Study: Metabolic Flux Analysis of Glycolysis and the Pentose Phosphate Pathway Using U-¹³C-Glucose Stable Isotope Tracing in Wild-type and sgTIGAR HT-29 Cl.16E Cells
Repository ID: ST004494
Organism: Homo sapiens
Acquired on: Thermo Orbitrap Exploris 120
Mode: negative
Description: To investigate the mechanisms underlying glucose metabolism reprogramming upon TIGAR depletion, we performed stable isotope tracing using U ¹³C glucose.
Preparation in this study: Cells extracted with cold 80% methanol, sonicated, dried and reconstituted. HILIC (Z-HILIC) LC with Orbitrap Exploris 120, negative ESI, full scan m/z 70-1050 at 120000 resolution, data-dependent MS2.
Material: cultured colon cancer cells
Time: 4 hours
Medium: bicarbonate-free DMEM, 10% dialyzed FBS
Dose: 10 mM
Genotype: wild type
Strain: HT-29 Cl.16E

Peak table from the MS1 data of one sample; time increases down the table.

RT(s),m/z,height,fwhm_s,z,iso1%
322,119.0170,4.9e5,1,-,-
322,379.1358,4.6e5,2,-,-
322,199.0555,3.9e5,5,-,-
322,204.0514,3.9e5,3,-,-
322,265.1479,3.2e5,4,-,-
322,207.0614,2.0e5,2,-,-
322,442.0728,1.9e5,2,-,-
322,372.9633,1.9e5,2,-,-
322,304.0754,1.2e6,2,-,-
322,305.0788,1.2e6,2,-,-
322,330.0765,9.4e5,2,1,20
322,223.0838,5.4e5,3,-,-
322,348.0392,3.5e5,1,-,-
322,239.0773,2.7e5,3,-,-
322,158.9391,2.6e5,5,-,-
322,189.0041,2.0e5,3,-,-
322,350.0462,2.0e5,2,-,-
323,116.0265,9.5e5,1,-,-
323,323.0473,9.3e5,2,1,18
323,306.0822,8.6e5,2,-,-
323,325.0540,7.8e5,2,-,-
323,113.0155,7.0e5,4,-,-
323,345.0293,5.4e5,2,-,-
323,347.0359,5.3e5,2,-,-
323,326.0575,4.5e5,2,-,-
323,307.0855,4.2e5,2,-,-
323,349.0425,2.9e5,1,-,-
323,328.0641,2.5e5,2,-,-
323,428.0577,2.4e5,1,-,-
323,361.0032,2.4e5,1,-,-
323,240.0989,2.0e5,2,-,-
323,522.9873,1.8e5,18,-,-
323,298.1296,1.7e5,4,-,-
323,221.0771,1.0e6,2,1,17
323,117.0298,7.2e5,2,-,-
323,73.0206,6.6e5,3,-,-
323,133.0274,4.2e5,2,-,-
323,218.0670,3.6e5,3,-,-
323,327.0608,2.7e5,2,-,-
323,403.5556,2.6e5,3,-,-
